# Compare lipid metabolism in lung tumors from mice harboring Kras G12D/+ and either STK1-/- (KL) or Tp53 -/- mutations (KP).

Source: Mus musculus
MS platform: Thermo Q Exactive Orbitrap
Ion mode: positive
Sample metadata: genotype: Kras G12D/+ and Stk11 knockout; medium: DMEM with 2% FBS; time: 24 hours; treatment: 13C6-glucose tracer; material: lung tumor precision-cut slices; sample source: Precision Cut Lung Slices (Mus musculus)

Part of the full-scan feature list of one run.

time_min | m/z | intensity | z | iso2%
1.46 | 349.018 | 1.8e6 | 1 | 38
1.53 | 344.984 | 9.5e5 | 1 | -
1.60 | 256.821 | 6.4e6 | - | -
1.60 | 254.824 | 4.3e6 | - | -
1.60 | 312.782 | 1.8e6 | - | -
1.60 | 494.646 | 9.1e5 | - | -
1.61 | 273.120 | 4.7e6 | 1 | -
1.61 | 432.693 | 4.5e6 | - | -
1.61 | 372.737 | 3.9e6 | - | -
1.61 | 258.817 | 3.5e6 | - | -
1.61 | 374.735 | 3.3e6 | - | -
1.61 | 488.655 | 2.9e6 | - | -
1.61 | 548.610 | 2.7e6 | - | -
1.61 | 370.740 | 2.1e6 | - | -
1.61 | 486.658 | 1.2e6 | - | -
1.62 | 430.696 | 4.6e6 | - | -
1.62 | 314.779 | 2.9e6 | - | -
1.62 | 434.690 | 2.4e6 | - | -
1.62 | 492.649 | 2.1e6 | - | -
1.62 | 546.613 | 2.0e6 | - | -
1.62 | 428.699 | 2.0e6 | - | -
1.62 | 550.607 | 2.0e6 | - | -
1.62 | 316.776 | 1.7e6 | - | -
1.62 | 376.732 | 1.4e6 | - | -
1.62 | 552.604 | 9.9e5 | - | -
1.62 | 666.524 | 9.0e5 | - | -
1.63 | 490.652 | 3.4e6 | - | -
1.63 | 268.104 | 3.2e6 | 1 | -
1.63 | 608.566 | 1.8e6 | - | -
1.63 | 454.740 | 1.5e6 | - | -
1.64 | 606.569 | 2.0e6 | - | -
1.64 | 664.527 | 1.0e6 | - | -
1.64 | 398.779 | 1.5e6 | - | -
1.64 | 610.563 | 1.0e6 | - | -
1.65 | 280.865 | 2.2e6 | - | -
1.65 | 604.572 | 1.4e6 | - | -
1.65 | 512.699 | 1.2e6 | - | -
1.66 | 478.785 | 2.1e6 | - | -
1.66 | 618.747 | 1.8e6 | - | -
1.66 | 476.788 | 1.3e6 | - | -
1.66 | 538.741 | 1.2e6 | - | -
1.66 | 456.738 | 1.2e6 | - | -
1.67 | 396.782 | 2.1e6 | - | -
1.67 | 394.785 | 1.3e6 | - | -
1.67 | 338.823 | 1.3e6 | - | -
1.68 | 420.826 | 3.8e6 | 1 | 45
1.68 | 360.871 | 1.9e6 | - | -
1.68 | 362.868 | 1.9e6 | - | -
1.68 | 620.744 | 1.5e6 | - | -
1.68 | 596.699 | 1.2e6 | - | -
1.68 | 594.702 | 1.2e6 | - | -
1.68 | 676.705 | 1.2e6 | - | -
1.68 | 654.658 | 9.1e5 | - | -
1.68 | 736.661 | 9.0e5 | - | -
1.69 | 500.832 | 2.4e6 | 1 | -
1.69 | 302.912 | 2.2e6 | - | -
1.69 | 700.750 | 1.6e6 | - | -
1.69 | 328.954 | 1.1e6 | - | -
1.69 | 514.696 | 9.6e5 | - | -
1.69 | 698.753 | 8.9e5 | - | -
1.70 | 526.874 | 3.7e6 | - | -
1.70 | 418.829 | 3.0e6 | - | -
1.70 | 560.788 | 2.3e6 | 1 | 63
1.70 | 582.835 | 2.2e6 | - | -
1.70 | 254.983 | 1.7e6 | - | -
1.70 | 536.744 | 1.4e6 | - | -
1.70 | 504.826 | 1.4e6 | - | -
1.70 | 277.974 | 1.3e6 | - | -
1.70 | 470.912 | 9.8e5 | - | -
1.70 | 336.826 | 9.1e5 | - | -
1.70 | 444.871 | 5.3e6 | 1 | 32
1.70 | 666.836 | 2.6e6 | 1 | 53
1.70 | 690.880 | 2.5e6 | 1 | -
1.70 | 278.868 | 2.3e6 | - | -
1.70 | 664.839 | 1.9e6 | - | -
1.70 | 304.909 | 1.6e6 | - | -
1.70 | 338.050 | 1.5e6 | - | -
1.70 | 480.782 | 1.4e6 | - | -
1.70 | 640.794 | 1.4e6 | - | -
1.70 | 558.791 | 1.3e6 | - | -
1.70 | 722.797 | 1.3e6 | - | -
1.70 | 409.963 | 1.2e6 | - | -
1.70 | 678.702 | 1.1e6 | - | -
1.71 | 736.972 | 3.3e6 | - | -
1.71 | 502.829 | 2.9e6 | - | -
1.71 | 642.791 | 2.3e6 | 1 | 60
1.71 | 724.794 | 2.2e6 | 1 | 60
1.71 | 702.747 | 1.2e6 | - | -
1.71 | 528.871 | 1.1e6 | - | -
1.71 | 616.750 | 9.7e5 | - | -
1.72 | 466.918 | 8.8e6 | - | -
1.72 | 548.922 | 5.7e6 | - | -
1.72 | 468.915 | 5.5e6 | - | -
1.72 | 384.915 | 5.4e6 | - | -
1.72 | 386.912 | 3.4e6 | - | -
1.72 | 746.841 | 1.8e6 | 1 | 97
1.73 | 442.874 | 5.3e6 | - | -
1.73 | 608.877 | 3.2e6 | 1 | 34
1.74 | 630.924 | 4.4e6 | - | -
1.74 | 410.957 | 4.3e6 | - | -
1.74 | 524.877 | 4.0e6 | - | -
1.74 | 606.880 | 3.4e6 | - | -
1.74 | 326.957 | 3.3e6 | - | -
1.74 | 632.921 | 2.9e6 | - | -
1.74 | 584.833 | 2.8e6 | - | -
1.74 | 688.883 | 2.5e6 | - | -
1.74 | 586.829 | 1.3e6 | - | -
1.74 | 500.992 | 1.2e6 | - | -
1.74 | 564.896 | 1.0e6 | - | -
1.75 | 572.966 | 8.5e6 | 1 | -
1.75 | 302.019 | 4.8e6 | 1 | -
1.75 | 550.918 | 3.6e6 | - | -
1.75 | 712.927 | 3.2e6 | - | -
1.75 | 692.877 | 8.9e5 | - | -
1.76 | 460.845 | 1.0e6 | - | -
1.76 | 458.848 | 9.2e5 | - | -
1.77 | 262.925 | 2.6e6 | - | -
1.77 | 714.924 | 2.0e6 | - | -
1.77 | 418.989 | 1.1e6 | - | -
1.77 | 738.968 | 1.0e6 | - | -
1.77 | 299.009 | 8.9e5 | - | -
1.77 | 654.969 | 5.0e6 | - | -
1.78 | 516.011 | 3.2e6 | 1 | -
1.78 | 656.965 | 1.5e6 | - | -
1.78 | 400.889 | 1.0e6 | - | -
1.79 | 260.928 | 7.3e6 | - | -
1.79 | 574.963 | 2.7e6 | - | -
1.79 | 424.934 | 1.8e6 | - | -
1.79 | 326.056 | 1.7e6 | 1 | -
1.79 | 295.103 | 1.6e6 | 1 | -
1.79 | 482.892 | 1.3e6 | - | -
1.79 | 301.035 | 1.2e6 | - | -
1.79 | 484.890 | 1.0e6 | - | -
1.81 | 588.940 | 1.3e6 | - | -
1.81 | 398.126 | 9.1e5 | - | -
1.82 | 305.084 | 1.9e6 | - | -
1.82 | 526.101 | 1.8e6 | 1 | -
1.82 | 395.115 | 1.7e6 | 1 | -
1.82 | 447.108 | 9.5e5 | - | -
1.83 | 284.105 | 1.9e6 | 1 | -
1.84 | 340.072 | 1.7e6 | - | -
1.85 | 365.105 | 7.2e6 | 1 | -
1.85 | 281.095 | 5.9e6 | 1 | -
1.85 | 540.205 | 2.7e6 | - | -
1.85 | 444.098 | 1.8e6 | - | -
1.85 | 271.002 | 9.8e5 | - | -
1.86 | 537.195 | 2.6e6 | 1 | -
1.86 | 506.937 | 1.8e6 | - | -
1.86 | 394.131 | 1.0e6 | - | -
1.87 | 679.013 | 4.6e6 | - | -
1.88 | 302.074 | 3.4e6 | - | -
1.88 | 598.014 | 1.8e6 | - | -
1.88 | 378.069 | 1.7e6 | - | -
1.89 | 384.077 | 1.1e6 | - | -
1.90 | 284.993 | 2.6e6 | - | -
1.90 | 290.086 | 1.0e6 | - | -
1.91 | 381.079 | 9.1e5 | - | -
1.91 | 588.961 | 8.9e5 | - | -
1.92 | 530.982 | 2.4e6 | 1 | -
1.92 | 448.999 | 1.8e6 | - | -
1.92 | 301.074 | 1.1e6 | - | -
1.93 | 596.927 | 1.1e6 | - | -
1.93 | 448.953 | 9.9e5 | - | -
1.94 | 612.985 | 1.2e6 | - | -
1.95 | 270.001 | 5.8e6 | - | -
1.96 | 514.924 | 1.2e6 | - | -
1.98 | 506.958 | 1.2e6 | 1 | -
1.98 | 448.978 | 3.5e6 | - | -
1.98 | 352.004 | 1.2e6 | - | -
1.98 | 366.949 | 1.1e6 | - | -
1.99 | 531.002 | 3.0e6 | 1 | -
1.99 | 366.975 | 2.5e6 | - | -
1.99 | 374.962 | 1.3e6 | - | -
2.00 | 284.972 | 8.9e6 | - | -
2.01 | 538.969 | 1.8e6 | - | -
2.01 | 456.966 | 1.8e6 | - | -
2.01 | 432.921 | 9.4e5 | - | -
2.02 | 390.994 | 2.1e6 | 1 | -
2.03 | 613.005 | 1.8e6 | - | -
2.04 | 308.991 | 1.3e6 | - | -
2.05 | 472.997 | 9.5e5 | - | -
2.05 | 620.972 | 1.1e6 | - | -
2.06 | 292.960 | 3.8e6 | 1 | -
2.86 | 344.985 | 1.2e6 | - | -
4.02 | 266.173 | 2.5e6 | - | -
4.30 | 336.202 | 9.4e5 | - | -
4.34 | 289.251 | 1.9e6 | - | -
4.34 | 291.258 | 1.2e6 | - | -
4.34 | 287.244 | 1.1e6 | 1 | -
4.35 | 353.232 | 3.5e6 | 1 | -
4.35 | 299.201 | 1.8e6 | 1 | -
4.35 | 407.241 | 9.7e5 | 1 | -
4.36 | 375.214 | 7.0e6 | 1 | 2
4.36 | 317.211 | 4.2e6 | 1 | 2
4.36 | 335.222 | 4.0e6 | 1 | 2
4.36 | 370.259 | 1.4e6 | 1 | -
4.37 | 391.188 | 9.0e5 | 1 | 9
4.39 | 318.191 | 1.0e6 | 1 | -
4.56 | 268.189 | 1.4e6 | 1 | -
4.57 | 734.570 | 1.8e6 | 1 | 9
